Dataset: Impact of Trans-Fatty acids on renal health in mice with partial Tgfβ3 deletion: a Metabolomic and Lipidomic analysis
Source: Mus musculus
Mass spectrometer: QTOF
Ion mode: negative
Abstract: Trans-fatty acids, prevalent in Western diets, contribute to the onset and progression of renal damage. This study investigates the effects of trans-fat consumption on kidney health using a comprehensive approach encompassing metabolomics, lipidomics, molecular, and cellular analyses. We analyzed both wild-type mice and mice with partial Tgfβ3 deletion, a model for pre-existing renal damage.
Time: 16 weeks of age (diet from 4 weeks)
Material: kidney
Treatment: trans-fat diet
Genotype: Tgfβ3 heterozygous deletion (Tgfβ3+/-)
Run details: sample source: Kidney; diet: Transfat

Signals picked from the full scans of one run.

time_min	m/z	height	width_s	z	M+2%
33.61	437.945	1.1e3	6	-	-
33.61	168.865	1.1e3	8	-	-
33.63	888.936	3.1e3	16	-	-
33.63	227.914	2.5e3	23	-	-
33.63	182.916	2.4e3	11	-	-
33.63	447.974	2.3e3	15	-	-
33.63	268.983	2.0e3	26	-	-
33.63	226.922	1.9e3	14	-	-
33.63	441.254	1.9e3	7	-	-
33.63	150.962	1.6e3	38	-	-
33.63	345.959	1.4e3	16	-	-
33.63	326.957	1.1e3	8	-	-
33.65	838.939	4.0e3	18	-	-
33.65	426.968	3.6e3	14	-	-
33.65	269.131	2.0e3	20	-	-
33.65	376.950	1.7e3	15	-	-
33.65	449.971	1.5e3	16	-	-
33.65	377.949	1.4e3	16	-	-
33.65	258.986	1.1e3	27	-	-
33.65	303.930	1.1e3	17	-	-
33.65	257.936	1.0e3	11	-	-
33.66	400.973	1.3e3	28	-	-
33.66	305.864	1.2e3	25	-	-
33.68	303.862	1.5e3	27	-	-
33.68	189.932	1.3e3	22	-	-
33.68	258.915	1.2e3	9	-	-
33.68	391.902	1.0e3	9	-	-
33.68	339.878	9.9e2	51	-	-
33.70	381.233	1.8e3	9	-	-
33.70	113.942	1.1e3	14	-	-
33.71	129.881	4.0e3	44	-	-
33.71	202.929	2.3e3	21	-	-
33.71	191.930	1.2e3	45	-	-
33.71	425.258	1.2e3	8	-	-
33.71	532.023	1.1e3	16	-	-
33.71	143.944	9.8e2	11	-	-
33.73	114.949	2.7e3	29	-	-
33.73	539.962	1.3e3	12	-	-
33.73	118.980	1.0e3	8	-	-
33.73	216.871	1.0e3	19	-	-
33.75	105.014	2.5e3	64	-	-
33.75	117.935	1.5e3	34	-	-
33.75	234.914	1.2e3	10	-	-
33.76	123.005	3.1e3	72	-	-
33.76	321.211	1.6e3	11	-	-
33.76	160.896	1.2e3	116	-	-
33.76	274.860	1.2e3	26	-	-
33.78	119.010	1.9e3	64	-	-
33.78	366.907	1.7e3	89	-	-
33.78	459.009	1.3e3	14	-	-
33.78	162.933	1.3e3	23	-	-
33.78	146.884	1.2e3	49	-	-
33.78	451.806	1.0e3	28	-	-
33.78	186.880	9.8e2	25	-	-
33.80	388.969	3.5e3	19	-	-
33.80	221.025	1.7e3	57	-	-
33.80	207.976	1.5e3	29	-	-
33.80	188.949	1.5e3	29	-	-
33.80	188.933	1.4e3	21	-	-
33.80	268.897	1.1e3	19	-	-
33.80	204.957	1.1e3	45	-	-
33.81	336.871	2.3e3	16	-	-
33.81	118.943	1.8e3	84	-	-
33.81	455.801	1.5e3	33	-	-
33.81	103.950	1.2e3	26	-	-
33.81	148.964	1.0e3	106	-	-
33.81	142.897	9.7e2	22	-	-
33.83	336.876	2.6e3	33	-	-
33.83	181.977	1.8e3	62	-	-
33.83	162.951	1.7e3	40	-	-
33.83	253.999	1.3e3	45	-	-
33.83	134.968	1.0e3	45	-	-
33.83	239.018	1.0e3	79	-	-
33.85	90.998	3.4e3	104	-	-
33.85	200.998	2.5e3	131	-	-
33.85	99.946	1.7e3	57	-	-
33.85	239.908	1.4e3	11	-	-
33.85	224.908	1.3e3	42	-	-
33.85	424.785	1.2e3	56	-	-
33.85	498.790	1.1e3	31	-	-
33.85	74.954	1.1e3	22	-	-
33.86	208.915	1.3e3	37	-	-
33.86	209.006	1.2e3	83	-	-
33.86	233.949	1.0e3	27	-	-
33.88	221.968	2.4e3	57	-	-
33.88	237.954	2.0e3	34	-	-
33.88	195.026	1.2e3	50	-	-
33.88	308.881	1.1e3	37	-	-
33.88	332.175	1.1e3	64	-	-
33.88	207.991	1.0e3	21	-	-
33.88	182.985	1.0e3	12	-	-
33.90	130.889	3.4e3	62	-	-
33.90	253.922	2.1e3	80	-	-
33.90	326.922	1.2e3	33	-	-
33.90	388.897	1.1e3	20	-	-
33.91	292.889	2.7e3	25	-	-
33.91	469.783	1.5e3	38	-	-
33.91	108.022	1.0e3	24	-	-
33.91	164.998	1.0e3	16	-	-
33.91	238.977	9.9e2	13	-	-
